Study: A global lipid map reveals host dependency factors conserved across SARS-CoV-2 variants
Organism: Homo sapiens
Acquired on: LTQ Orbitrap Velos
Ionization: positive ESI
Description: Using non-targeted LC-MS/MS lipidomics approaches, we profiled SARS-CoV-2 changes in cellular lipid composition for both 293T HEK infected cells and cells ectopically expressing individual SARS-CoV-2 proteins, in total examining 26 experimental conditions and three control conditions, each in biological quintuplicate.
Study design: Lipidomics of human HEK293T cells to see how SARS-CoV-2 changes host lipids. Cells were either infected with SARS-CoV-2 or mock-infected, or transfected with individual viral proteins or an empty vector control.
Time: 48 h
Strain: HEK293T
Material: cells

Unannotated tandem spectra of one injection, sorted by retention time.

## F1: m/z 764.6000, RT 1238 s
MZ	rel_int
184.0744	100.00
186.0789	47.19
185.0780	46.09
187.0822	10.68

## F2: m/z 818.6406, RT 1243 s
MZ	rel_int
760.5587	100.00
633.6221	25.37
677.5925	10.41
184.1407	8.81

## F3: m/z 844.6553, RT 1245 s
MZ	rel_int
659.5735	100.00
786.6197	71.97
184.0293	36.77
785.9610	9.83
703.7492	6.45
578.4128	5.89
784.7189	2.07

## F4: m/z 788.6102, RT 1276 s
MZ	rel_int
184.0744	100.00
185.0780	20.96
186.0788	6.65

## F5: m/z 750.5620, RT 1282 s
MZ	rel_int
184.0743	100.00
185.0779	26.68
186.0788	10.08

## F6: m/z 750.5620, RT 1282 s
MZ	rel_int
184.0780	100.00
185.0310	23.21
707.5225	18.64
663.5997	15.32
626.5999	14.59
706.4072	12.16
392.3939	9.84
625.6039	6.86
364.3644	5.96
359.3400	5.56
186.1123	5.31
387.3925	4.53
732.6717	3.83
386.3185	3.29
729.0078	2.91
607.4851	2.90
390.2765	2.81
627.6538	2.25

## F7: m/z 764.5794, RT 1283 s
MZ	rel_int
378.3143	100.00
387.3088	51.46
746.5739	14.16
404.3351	11.79
623.6968	3.04
184.0967	2.69

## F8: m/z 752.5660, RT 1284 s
MZ	rel_int
390.2986	100.00
364.3000	66.70
611.5414	39.79
363.3139	34.47
389.3353	34.30
734.5502	24.61
693.5997	2.87

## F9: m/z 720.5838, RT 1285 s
MZ	rel_int
184.0342	100.00
185.0335	22.58
186.1267	10.32
480.4444	3.93
579.5348	3.66
479.3477	3.66

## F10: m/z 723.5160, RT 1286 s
MZ	rel_int
603.5378	100.00
625.5203	91.80
184.0745	83.54
146.9828	50.63
186.0790	47.19
599.5054	40.01
185.0789	38.70
577.5209	33.35
120.9671	22.31
187.0815	15.16
664.4618	10.46
608.3950	8.79
696.1235	8.69
188.0830	8.37
552.3361	7.75
680.4697	7.56
324.0087	7.26
459.2493	7.16
178.0551	5.05
192.7889	5.04
133.0863	5.01
323.9627	4.56
265.2535	4.50
385.7455	4.34
149.9008	4.24
266.2890	4.23
103.9924	4.17
183.0659	4.11
99.0641	4.03
132.8925	4.03
157.0903	3.73

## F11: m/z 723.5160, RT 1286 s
MZ	rel_int
625.5684	100.00
599.5485	46.56
664.4741	31.08
706.5732	15.97
603.5707	12.90
184.0494	11.76
663.3282	8.88
186.1530	8.42
680.5277	6.68
185.0420	6.56
600.3799	3.74
577.4988	3.52
608.5809	3.46
626.2439	3.09
705.7056	2.65
607.2788	2.26

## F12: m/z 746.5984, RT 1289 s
MZ	rel_int
184.0326	100.00
185.0177	23.94
605.5458	13.15
186.0006	6.92
505.3521	4.27
604.5602	3.20
506.3837	3.01
